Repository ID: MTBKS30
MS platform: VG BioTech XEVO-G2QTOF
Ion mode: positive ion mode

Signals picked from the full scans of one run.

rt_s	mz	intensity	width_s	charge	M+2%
208	613.156	5.6e2	1	-	-
208	427.168	4.7e2	1	-	-
209	774.397	1.2e3	1	-	-
209	430.231	7.0e2	2	-	-
209	150.100	6.9e2	3	-	-
209	669.240	6.6e2	1	-	-
209	151.074	6.5e2	2	-	-
209	165.090	5.3e2	4	-	-
209	227.162	7.9e2	1	-	-
209	355.098	6.0e2	1	-	-
209	440.119	4.9e2	1	-	-
209	226.152	1.4e3	3	-	-
209	137.095	7.8e2	5	-	-
209	123.116	7.1e2	4	-	-
209	409.184	6.0e2	1	-	-
209	151.077	6.4e2	1	-	-
209	191.143	1.0e3	3	-	-
209	499.190	7.6e2	1	1	-
209	162.135	6.0e2	3	-	-
209	175.143	5.5e2	1	-	-
209	371.124	5.2e2	1	-	-
209	668.239	1.5e3	6	-	-
209	130.050	8.2e2	3	-	-
209	173.132	8.1e2	3	-	-
210	440.111	4.9e2	2	-	-
210	459.204	7.4e2	1	-	-
210	499.182	7.2e2	2	-	-
210	549.254	6.2e2	2	1	-
210	107.085	5.3e2	3	-	-
210	427.164	5.0e2	1	-	-
210	388.139	1.0e3	1	1	-
210	211.136	4.6e2	1	-	-
210	567.182	4.8e2	1	-	-
210	499.196	7.6e2	1	-	-
211	131.085	6.7e2	2	-	-
211	669.234	6.3e2	2	-	-
211	459.710	4.8e2	2	-	-
211	251.139	8.3e2	5	-	-
211	325.111	5.3e2	1	-	-
211	289.089	5.0e2	1	-	-
211	463.162	8.2e2	1	-	-
211	470.157	5.8e2	2	-	-
211	478.113	4.9e2	1	-	-
211	612.154	5.5e2	1	-	-
211	668.217	5.4e2	2	-	-
211	289.078	5.0e2	2	-	-
211	425.150	5.6e2	1	-	-
211	233.084	5.1e2	2	-	-
211	578.260	4.8e2	1	-	-
211	355.100	9.7e2	2	-	-
211	442.226	9.3e2	3	-	-
211	371.131	4.9e2	1	-	-
212	463.156	9.4e2	2	-	-
212	319.044	8.3e2	1	-	-
212	371.150	8.1e2	1	1	-
212	470.239	6.2e2	1	-	-
212	148.047	6.0e2	2	-	-
212	273.079	6.2e2	2	-	-
212	611.178	7.7e2	1	-	-
212	669.241	4.7e2	1	-	-
212	470.219	5.5e2	2	-	-
212	355.103	8.9e2	3	-	-
212	470.148	4.7e2	3	-	-
212	319.047	7.8e2	1	-	-
212	465.162	5.9e2	1	-	-
212	219.101	4.8e2	1	-	-
213	645.145	1.2e3	2	-	-
213	237.186	8.3e2	3	-	-
213	371.152	6.9e2	1	-	-
213	347.124	6.2e2	1	-	-
213	216.122	6.1e2	3	-	-
213	251.137	5.8e2	1	-	-
213	249.147	5.7e2	1	-	-
213	609.162	4.6e2	1	-	-
213	198.121	7.1e2	3	-	-
213	177.057	4.7e2	1	-	-
213	369.122	5.2e2	3	-	-
213	216.124	5.3e2	1	-	-
213	133.101	5.0e2	4	-	-
213	205.122	4.7e2	2	-	-
213	173.131	1.3e3	3	-	-
213	339.114	6.0e2	1	-	-
213	465.097	5.7e2	1	-	-
214	998.341	6.4e2	2	-	-
214	208.144	5.0e2	1	-	-
214	627.166	1.5e3	3	-	-
214	549.166	5.5e2	2	-	-
214	360.178	4.9e2	2	-	-
214	625.166	1.2e3	0	-	-
214	998.359	5.6e2	1	-	-
214	625.198	5.3e2	1	-	-
214	549.156	5.0e2	1	-	-
215	636.254	6.1e2	1	-	-
215	636.244	7.2e2	4	-	-
215	189.125	9.5e2	2	-	-
215	181.048	6.8e2	1	-	-
215	177.055	5.9e2	1	-	-
215	209.116	5.0e2	2	-	-
215	181.053	5.8e2	2	-	-
215	205.120	5.0e2	3	-	-
216	369.118	1.1e3	1	-	-
216	227.164	6.6e2	4	-	-
216	251.143	5.3e2	1	-	-
216	525.191	5.3e2	2	-	-
216	625.175	1.5e3	1	-	-
216	606.269	9.5e2	3	-	-
216	189.128	7.1e2	2	-	-
216	504.277	4.8e2	1	-	-
216	624.288	4.8e2	1	-	-
216	666.229	4.7e2	1	-	-
216	351.122	5.4e2	1	-	-
216	235.096	1.1e3	3	-	-
216	760.302	5.4e2	2	-	-
216	177.057	5.0e2	1	-	-
216	209.154	1.2e3	2	-	-
216	330.108	7.2e2	2	-	-
216	217.086	6.5e2	2	-	-
216	165.128	5.8e2	1	-	-
216	209.118	5.2e2	1	-	-
217	419.170	8.2e2	1	-	-
217	371.205	7.7e2	1	-	-
217	504.262	5.4e2	1	-	-
217	173.060	7.0e2	2	-	-
217	803.208	6.1e2	2	-	-
217	387.205	6.0e2	1	-	-
217	209.152	1.4e3	3	-	-
217	627.159	7.0e2	1	-	-
217	781.231	5.3e2	2	-	-
217	409.122	6.2e2	1	-	-
217	371.211	7.5e2	2	-	-
217	419.162	5.3e2	2	-	-
217	217.081	5.2e2	1	-	-
217	191.143	1.5e3	5	-	-
217	155.107	7.7e2	1	-	-
217	133.099	6.1e2	4	-	-
218	369.121	6.9e2	1	-	-
218	251.138	6.8e2	1	-	-
218	183.137	5.2e2	4	-	-
218	158.961	9.5e2	5	-	-
218	235.100	5.2e2	1	-	-
219	648.228	7.6e2	1	-	-
219	668.210	5.9e2	2	-	-
219	391.072	6.5e2	1	-	-
219	223.133	6.4e2	3	-	-
220	449.107	8.9e2	2	-	-
220	373.069	8.2e2	3	-	-
220	387.204	7.1e2	2	-	-
220	625.290	4.7e2	2	-	-
220	678.228	6.0e2	2	-	-
220	449.115	5.4e2	2	-	-
220	669.228	5.1e2	3	-	-
220	369.124	1.4e3	2	-	-
220	624.276	1.1e3	4	-	-
221	451.127	9.0e2	3	-	-
221	163.043	9.0e2	2	-	-
221	307.130	8.4e2	3	-	-
221	348.108	6.0e2	3	-	-
221	235.174	4.8e2	1	-	-
221	183.138	9.2e2	4	-	-
221	624.300	8.3e2	3	-	-
221	625.161	1.3e3	2	1	-
221	451.119	5.1e2	2	-	-
221	934.241	1.1e3	1	1	-
221	251.138	7.0e2	3	-	-
222	345.188	4.6e2	2	-	-
222	225.148	1.2e3	3	-	-
222	606.276	5.5e2	2	-	-
222	463.092	8.8e2	1	-	-
222	183.135	5.6e2	2	-	-
222	178.058	9.7e2	2	-	-
222	355.104	5.3e2	4	-	-
222	933.266	1.3e3	2	-	-
222	434.203	4.8e2	2	-	-
222	917.283	7.1e2	1	-	-
222	323.124	4.7e2	1	-	-
223	202.123	1.3e3	3	-	-
223	147.044	6.9e2	5	-	-
223	178.057	6.8e2	1	-	-
223	624.297	8.5e2	1	-	-
223	934.253	6.4e2	1	-	-
223	677.270	5.4e2	1	1	-
223	624.283	1.4e3	3	-	-
223	319.044	5.9e2	1	-	-
223	492.186	5.4e2	2	-	-
223	147.117	5.1e2	5	-	-
223	169.122	5.5e2	3	-	-
224	373.067	7.0e2	2	-	-
224	588.259	4.6e2	3	-	-
224	919.251	1.2e3	1	-	-
224	209.156	1.0e3	1	-	-
224	432.261	8.2e2	3	-	-
224	243.180	5.5e2	3	-	-
224	515.239	4.7e2	1	-	-
224	223.133	7.6e2	2	-	-
224	251.139	6.7e2	4	-	-
224	577.175	5.1e2	1	-	-
224	208.142	6.9e2	3	-	-
224	323.113	6.0e2	3	-	-
224	425.157	1.1e3	2	-	-
224	630.203	6.2e2	1	1	-
224	705.260	5.1e2	1	-	-
224	934.257	7.8e2	2	-	-
224	213.076	6.7e2	2	-	-
225	705.241	1.1e3	2	1	-
225	624.286	9.4e2	2	-	-
225	705.231	1.1e3	2	-	-
225	195.138	8.7e2	3	-	-
225	934.273	7.0e2	3	-	-
225	449.108	6.5e2	2	-	-
225	852.279	4.6e2	1	-	-
225	391.075	7.8e2	1	-	-
225	933.285	7.0e2	1	-	-
225	517.128	5.2e2	1	-	-
225	369.120	5.3e2	1	-	-
225	209.152	8.7e2	1	-	-
225	417.161	8.3e2	1	-	-
226	933.233	4.9e2	1	-	-
226	365.136	5.5e2	1	-	-
226	466.103	7.9e2	1	-	-
226	209.117	5.2e2	4	-	-
226	636.251	8.5e2	2	-	-
226	613.175	6.3e2	1	-	-
226	435.153	5.5e2	1	-	-
226	158.966	4.7e2	1	-	-
226	549.259	8.2e2	1	-	-
226	517.137	7.9e2	2	-	-
226	449.097	6.8e2	1	-	-
226	97.028	6.2e2	1	-	-
226	919.242	1.0e3	3	-	-
226	401.169	5.4e2	1	-	-
226	245.142	5.2e2	2	-	-
226	417.154	8.3e2	1	1	-
226	612.154	1.1e3	1	-	-
226	145.049	9.2e2	3	-	-
226	387.199	8.0e2	1	-	-
226	435.140	5.2e2	1	-	-
226	259.085	1.1e3	1	-	-
226	395.194	4.8e2	1	-	-
227	137.096	1.4e3	7	-	-
227	434.159	5.8e2	1	-	-
227	917.217	7.7e2	1	1	-
227	265.094	5.3e2	1	-	-
227	549.250	4.9e2	1	-	-
227	365.129	4.7e2	1	-	-
227	163.065	4.7e2	1	-	-
227	191.145	7.0e2	1	-	-
227	448.104	8.6e2	2	-	-
227	263.148	7.0e2	1	-	-
227	449.108	6.4e2	1	1	-
227	638.251	5.4e2	3	-	-
227	197.079	5.3e2	1	-	-
227	917.232	1.0e3	2	-	-
227	295.088	8.6e2	1	-	-
227	189.132	6.9e2	0	-	-
228	226.173	1.2e3	1	-	-
228	463.154	5.2e2	4	-	-
228	127.039	5.1e2	3	-	-
228	576.271	8.9e2	2	-	-
228	339.106	8.1e2	2	-	-
228	523.196	5.4e2	1	-	-
228	295.098	1.5e3	1	-	-
228	576.281	6.5e2	3	1	-
228	665.209	4.7e2	1	-	-
228	179.071	7.4e2	2	-	-
228	582.324	8.2e2	2	1	-
229	207.065	1.5e3	4	-	-
229	177.055	8.0e2	3	-	-
229	665.218	6.4e2	1	-	-
229	369.110	5.6e2	1	-	-
229	463.149	5.5e2	3	-	-
229	135.118	6.5e2	2	-	-
229	916.219	9.4e2	1	1	-
229	226.167	8.2e2	1	-	-
229	465.115	4.9e2	1	-	-
229	360.178	7.9e2	2	-	-
229	590.182	5.5e2	2	-	-
229	684.260	8.0e2	1	-	-
229	177.056	5.8e2	2	-	-
230	917.259	6.5e2	2	-	-
230	1042.393	1.4e3	2	-	-
230	369.115	6.0e2	1	-	-
230	986.309	5.1e2	2	-	-
230	667.220	5.0e2	3	-	-
230	1006.373	7.7e2	1	-	-
230	360.171	5.5e2	1	-	-
230	251.141	6.5e2	4	-	-
230	1182.434	4.8e2	3	-	-
230	193.159	6.9e2	3	-	-
230	151.111	1.5e3	3	-	-
230	664.205	1.4e3	3	-	-
230	836.297	1.0e3	3	-	-
230	158.959	5.6e2	1	-	-
230	678.217	1.5e3	1	-	-
230	631.214	6.9e2	1	-	-
230	1006.385	6.9e2	2	-	-
230	1036.389	8.4e2	1	-	-
231	684.271	7.8e2	3	1	-
231	594.280	7.1e2	0	-	-
231	571.216	6.9e2	2	-	-
231	837.309	5.3e2	1	-	-
231	373.189	6.5e2	1	-	-
231	432.255	6.7e2	3	-	-
231	446.194	5.3e2	1	-	-
231	666.208	4.7e2	2	-	-
231	678.230	1.3e3	1	-	-
231	678.202	6.0e2	2	-	-
231	666.222	1.0e3	1	-	-
231	916.238	6.2e2	1	1	-
231	285.132	8.4e2	2	-	-
231	666.233	6.6e2	1	-	-
231	179.143	6.3e2	2	-	-
231	388.204	5.2e2	1	-	-
231	158.961	8.5e2	3	-	-
231	208.148	4.9e2	1	-	-
231	572.278	4.7e2	1	-	-
232	369.187	8.5e2	1	1	-
232	1038.410	5.5e2	3	-	-
232	980.400	7.7e2	1	1	-
232	533.198	7.7e2	2	-	-
232	1360.457	7.2e2	1	-	-
232	916.262	6.4e2	1	-	-
232	1164.332	4.7e2	1	-	-
232	1093.380	8.7e2	1	-	-
232	1112.417	6.1e2	1	-	-
232	1094.418	5.6e2	1	-	-
232	1298.430	6.8e2	1	-	-
232	1093.358	4.9e2	1	-	-
232	1112.453	5.3e2	1	-	-
232	251.141	6.5e2	1	-	-
232	369.190	5.3e2	1	-	-
233	1043.400	7.1e2	4	-	-
233	1002.308	6.5e2	2	-	-
233	1361.457	5.5e2	2	-	-
233	1181.493	5.1e2	1	-	-
233	425.166	7.7e2	1	-	-
233	1112.435	5.8e2	2	-	-
233	1114.428	4.7e2	1	-	-
233	533.249	5.3e2	1	-	-
233	594.269	5.2e2	1	-	-
233	207.063	5.7e2	1	-	-
233	664.226	5.1e2	1	-	-
233	387.206	7.7e2	2	-	-
233	604.252	7.0e2	1	-	-
233	662.240	6.2e2	1	-	-
233	1037.439	4.9e2	1	1	-
234	1112.457	5.4e2	1	-	-
234	1044.405	6.4e2	2	-	-
234	1038.425	6.2e2	1	-	-
234	649.132	5.0e2	1	-	-
234	624.274	1.1e3	1	-	-
234	1260.376	6.6e2	1	-	-
234	514.145	1.3e3	1	-	-
234	652.237	8.4e2	1	-	-
234	1017.344	7.8e2	1	-	-
234	1017.309	6.1e2	2	-	-
234	163.036	5.0e2	2	-	-
234	682.218	6.1e2	3	-	-
234	652.221	7.7e2	1	-	-
234	578.211	6.3e2	1	-	-
234	968.350	5.4e2	1	-	-
234	226.149	5.3e2	1	-	-
234	1274.381	4.9e2	2	-	-
234	588.255	8.5e2	1	-	-
234	613.175	5.8e2	1	-	-
234	316.143	5.8e2	1	-	-
235	625.287	1.1e3	1	-	-
235	588.266	1.1e3	3	-	-
235	624.308	7.7e2	2	-	-
235	648.134	7.0e2	1	-	-
235	182.080	6.2e2	1	-	-
235	1259.391	8.3e2	0	-	-
235	158.958	6.1e2	1	-	-
235	662.247	1.2e3	2	-	-
235	225.168	6.8e2	1	-	-
235	627.181	8.8e2	1	-	-
235	662.256	7.6e2	1	-	-
235	612.178	1.5e3	1	-	-
235	606.278	7.2e2	2	-	-
235	477.200	6.5e2	1	-	-
235	648.149	5.7e2	1	-	-
235	521.241	4.9e2	1	-	-
235	951.369	7.1e2	1	-	-
235	627.171	1.3e3	1	-	-
235	293.104	6.2e2	1	-	-
235	355.100	5.2e2	2	-	-
236	766.311	8.6e2	1	1	-
236	625.304	5.9e2	2	-	-
236	622.263	5.6e2	2	-	-
236	1181.500	4.6e2	2	-	-
236	951.379	7.6e2	1	1	-
236	1181.460	1.2e3	2	-	-
236	429.170	8.2e2	2	1	-
236	293.098	6.7e2	1	-	-
236	625.284	1.1e3	1	-	-
236	521.260	5.1e2	1	-	-
236	594.293	7.6e2	2	-	-
236	511.201	4.9e2	1	-	-
236	766.317	9.9e2	2	-	-
236	651.241	6.3e2	1	-	-
236	514.160	7.5e2	1	-	-
